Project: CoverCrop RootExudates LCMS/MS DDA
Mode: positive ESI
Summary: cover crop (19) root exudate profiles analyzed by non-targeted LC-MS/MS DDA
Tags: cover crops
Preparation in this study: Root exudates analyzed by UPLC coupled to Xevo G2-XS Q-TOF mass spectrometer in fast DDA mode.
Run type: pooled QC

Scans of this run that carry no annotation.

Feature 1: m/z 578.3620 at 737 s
110.094;5 | 115.075;5 | 147.066;5 | 217.079;5 | 250.090;5 | 275.163;6 | 276.234;6 | 301.086;14 | 313.275;5 | 314.209;6 | 326.146;5 | 345.277;9 | 407.355;5 | 473.370;24 | 549.144;6 | 551.402;5 | 560.373;8 | 578.363;100

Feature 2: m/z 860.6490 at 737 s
89.061;61 | 133.084;59 | 177.111;49 | 221.134;35 | 233.173;40 | 313.318;52 | 327.203;61 | 342.206;47 | 441.268;34 | 463.195;40 | 600.300;47 | 717.913;66 | 728.438;34 | 773.658;43 | 793.607;43 | 793.836;34 | 795.965;35 | 816.594;100

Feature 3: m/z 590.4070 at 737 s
89.066;36 | 116.075;36 | 159.081;36 | 195.129;41 | 251.050;37 | 292.199;100 | 323.181;49 | 421.813;41 | 436.284;44 | 471.300;36 | 478.171;41 | 505.319;37 | 532.323;46 | 534.447;39 | 550.384;58 | 568.040;66 | 568.358;36 | 574.109;93

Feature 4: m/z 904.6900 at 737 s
311.204;11 | 465.880;6 | 493.362;7 | 529.329;6 | 531.264;7 | 556.975;7 | 574.939;11 | 596.106;11 | 759.542;7 | 762.310;7 | 789.281;7 | 837.586;77 | 842.279;6 | 851.264;9 | 859.629;10 | 860.601;8 | 877.550;10 | 904.688;100

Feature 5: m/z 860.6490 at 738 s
115.955;7 | 117.090;11 | 177.110;17 | 265.179;9 | 324.313;7 | 357.347;8 | 442.290;12 | 461.695;8 | 584.369;21 | 590.518;9 | 629.277;7 | 723.793;7 | 766.295;16 | 793.545;25 | 793.591;18 | 815.604;20 | 816.623;14 | 860.648;100

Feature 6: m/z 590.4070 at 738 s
89.057;47 | 117.089;100 | 133.089;52 | 174.051;58 | 175.128;44 | 258.125;48 | 265.136;55 | 306.210;35 | 324.319;61 | 395.249;53 | 426.176;37 | 477.314;55 | 509.383;42 | 521.110;73 | 551.812;39 | 567.693;39 | 574.425;39 | 576.345;55

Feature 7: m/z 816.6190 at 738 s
133.084;100 | 177.113;23 | 269.284;22 | 313.307;61 | 313.319;33 | 314.332;29 | 454.740;24 | 566.456;60 | 596.971;37 | 683.553;24 | 749.557;25 | 771.579;43 | 772.550;41 | 781.696;87 | 783.940;25 | 798.427;22 | 808.010;35 | 809.432;24

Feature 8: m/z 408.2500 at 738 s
89.057;23 | 109.103;31 | 116.056;23 | 117.034;23 | 122.948;27 | 189.052;31 | 245.934;23 | 249.170;60 | 313.248;39 | 317.131;27 | 341.148;30 | 349.199;100 | 362.342;30 | 363.050;26 | 367.136;68 | 367.304;26 | 368.303;31 | 384.036;27

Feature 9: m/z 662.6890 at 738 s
225.247;53 | 253.281;56 | 259.174;38 | 332.294;59 | 361.154;34 | 379.176;34 | 401.257;57 | 403.253;34 | 478.468;91 | 480.112;38 | 492.496;68 | 493.478;100 | 506.500;77 | 513.313;53 | 523.471;36 | 568.415;38 | 571.390;35 | 632.382;36

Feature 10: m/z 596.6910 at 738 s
64.978;47 | 80.953;44 | 115.074;40 | 147.104;39 | 175.154;100 | 186.133;67 | 189.100;98 | 274.199;68 | 306.951;39 | 397.192;79 | 397.310;49 | 437.313;63 | 460.231;46 | 555.333;39 | 561.433;40 | 568.869;49 | 575.283;40 | 581.064;79

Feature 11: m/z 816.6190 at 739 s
89.066;25 | 99.118;23 | 133.081;40 | 251.114;36 | 265.171;24 | 353.226;21 | 395.238;22 | 469.293;19 | 526.823;30 | 549.210;24 | 550.415;25 | 638.515;19 | 647.348;27 | 681.076;29 | 727.600;21 | 749.523;52 | 749.546;100 | 771.583;26

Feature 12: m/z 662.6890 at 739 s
140.155;39 | 186.120;40 | 210.231;41 | 238.256;61 | 239.257;50 | 406.404;35 | 409.239;45 | 415.422;42 | 432.053;63 | 492.466;59 | 492.481;84 | 493.484;100 | 505.207;51 | 519.176;52 | 549.848;56 | 551.346;39 | 607.405;49 | 634.403;45

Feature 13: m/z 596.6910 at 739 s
84.078;64 | 133.083;100 | 155.016;74 | 175.105;85 | 177.104;59 | 251.120;64 | 284.262;59 | 342.211;56 | 387.243;64 | 393.204;56 | 399.251;64 | 438.452;56 | 469.283;69 | 516.149;74 | 523.244;62 | 524.240;62 | 525.453;56 | 561.428;62

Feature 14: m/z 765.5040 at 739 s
179.109;1 | 312.296;1 | 361.115;1 | 384.235;1 | 399.955;1 | 485.359;1 | 538.503;1 | 563.315;1 | 583.380;1 | 598.369;2 | 645.475;1 | 665.478;1 | 705.507;1 | 706.362;1 | 723.465;1 | 739.538;1 | 746.794;1 | 765.512;100

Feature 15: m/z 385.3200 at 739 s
95.086;92 | 96.093;26 | 123.123;100 | 124.126;30 | 137.138;29 | 145.103;62 | 147.118;45 | 159.116;48 | 173.129;34 | 175.064;37 | 185.134;66 | 199.148;35 | 228.184;41 | 241.205;59 | 259.242;27 | 311.169;28 | 313.201;31 | 367.340;38

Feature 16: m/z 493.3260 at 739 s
81.070;18 | 121.101;16 | 138.097;31 | 155.041;22 | 175.061;17 | 181.095;16 | 277.136;15 | 283.271;25 | 293.218;38 | 303.676;32 | 313.276;32 | 343.282;18 | 369.299;31 | 392.070;19 | 422.344;17 | 434.306;28 | 453.324;100 | 453.341;76

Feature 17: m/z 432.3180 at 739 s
123.943;42 | 130.062;35 | 166.075;28 | 197.073;28 | 201.169;49 | 233.077;33 | 259.836;49 | 266.193;32 | 267.173;31 | 275.179;100 | 312.298;35 | 327.960;28 | 359.191;78 | 391.194;31 | 391.212;81 | 391.306;29 | 392.262;38 | 397.310;32

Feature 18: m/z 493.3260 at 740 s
109.108;32 | 151.153;43 | 153.133;18 | 156.999;22 | 193.087;17 | 196.993;18 | 197.188;17 | 210.092;28 | 210.102;26 | 212.988;17 | 215.129;21 | 229.223;22 | 271.216;39 | 369.294;41 | 453.278;28 | 453.342;100 | 454.325;19 | 476.404;21

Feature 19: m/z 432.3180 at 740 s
71.082;28 | 91.058;47 | 104.998;40 | 122.952;29 | 143.090;36 | 145.096;25 | 161.019;34 | 205.083;29 | 223.066;100 | 250.153;33 | 267.019;25 | 284.146;27 | 331.267;31 | 344.099;28 | 351.311;36 | 391.231;46 | 391.300;25 | 397.321;25

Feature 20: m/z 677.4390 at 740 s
259.100;33 | 260.174;94 | 295.195;42 | 315.158;63 | 368.990;45 | 369.121;35 | 397.210;33 | 439.288;100 | 441.736;63 | 444.868;53 | 452.282;39 | 465.330;64 | 491.440;35 | 511.020;35 | 535.544;65 | 620.401;51 | 632.478;40 | 633.468;37

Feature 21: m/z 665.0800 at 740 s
279.083;30 | 359.204;30 | 392.260;47 | 395.204;31 | 399.076;36 | 405.177;32 | 467.293;49 | 528.409;30 | 536.506;30 | 552.150;39 | 591.761;30 | 607.310;44 | 619.469;54 | 621.455;100 | 627.897;32 | 643.602;33 | 653.014;32 | 653.905;41

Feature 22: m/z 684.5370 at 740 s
89.064;48 | 117.088;40 | 133.082;31 | 133.089;16 | 177.108;15 | 177.119;21 | 331.086;20 | 357.333;18 | 476.297;17 | 489.824;16 | 527.903;15 | 553.839;20 | 612.916;18 | 622.324;15 | 638.234;16 | 639.495;20 | 649.894;18 | 684.545;100

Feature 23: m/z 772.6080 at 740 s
117.088;24 | 177.111;21 | 205.148;21 | 311.295;15 | 312.310;20 | 339.244;13 | 370.359;15 | 402.057;13 | 422.702;19 | 446.317;23 | 480.440;14 | 558.682;20 | 647.609;15 | 666.458;19 | 705.510;80 | 735.221;15 | 742.277;40 | 772.608;100

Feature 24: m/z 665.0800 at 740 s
201.116;2 | 253.072;2 | 255.084;2 | 261.129;3 | 344.093;3 | 356.350;2 | 359.985;2 | 387.734;3 | 409.265;2 | 439.278;3 | 485.201;7 | 524.467;5 | 525.480;2 | 577.424;3 | 581.249;2 | 629.439;2 | 634.339;2 | 665.089;100

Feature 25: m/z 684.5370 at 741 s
111.119;26 | 133.090;95 | 161.120;79 | 177.116;100 | 183.220;29 | 223.166;26 | 248.973;34 | 265.162;62 | 269.298;28 | 357.338;35 | 529.316;39 | 575.703;38 | 597.417;28 | 612.910;32 | 612.969;28 | 639.494;57 | 639.515;32 | 640.510;59

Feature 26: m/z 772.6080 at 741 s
117.090;63 | 269.134;34 | 333.139;29 | 433.280;35 | 441.331;32 | 457.327;34 | 465.759;27 | 517.245;36 | 556.200;27 | 573.327;25 | 581.244;37 | 661.992;26 | 688.223;31 | 705.510;100 | 719.826;30 | 726.453;26 | 727.554;42 | 738.471;26

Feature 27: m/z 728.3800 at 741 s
71.086;36 | 103.081;43 | 133.083;42 | 133.090;100 | 133.096;51 | 149.959;46 | 165.106;74 | 216.135;45 | 259.052;39 | 301.084;42 | 347.192;37 | 373.008;36 | 506.791;42 | 657.445;39 | 670.354;43 | 683.543;43 | 690.088;49 | 708.791;45

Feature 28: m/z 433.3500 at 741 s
98.990;45 | 123.118;38 | 148.118;38 | 149.023;38 | 151.146;44 | 164.928;47 | 165.061;69 | 185.127;49 | 197.938;58 | 198.090;100 | 202.989;47 | 219.087;38 | 239.184;51 | 312.204;40 | 312.299;89 | 393.264;38 | 393.329;38 | 416.266;38

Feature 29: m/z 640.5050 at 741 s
133.086;100 | 134.093;21 | 169.202;15 | 221.145;23 | 255.223;18 | 282.286;18 | 290.179;14 | 313.313;29 | 371.227;46 | 466.036;26 | 469.308;16 | 529.328;28 | 536.966;23 | 595.494;37 | 611.898;14 | 612.420;26 | 622.464;17 | 622.640;29

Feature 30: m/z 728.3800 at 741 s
133.089;34 | 170.111;22 | 283.196;26 | 328.301;27 | 358.349;24 | 489.237;23 | 539.593;51 | 566.348;30 | 600.980;35 | 631.558;21 | 636.948;27 | 646.173;23 | 661.487;47 | 673.677;25 | 683.283;22 | 692.470;24 | 710.625;31 | 728.369;100
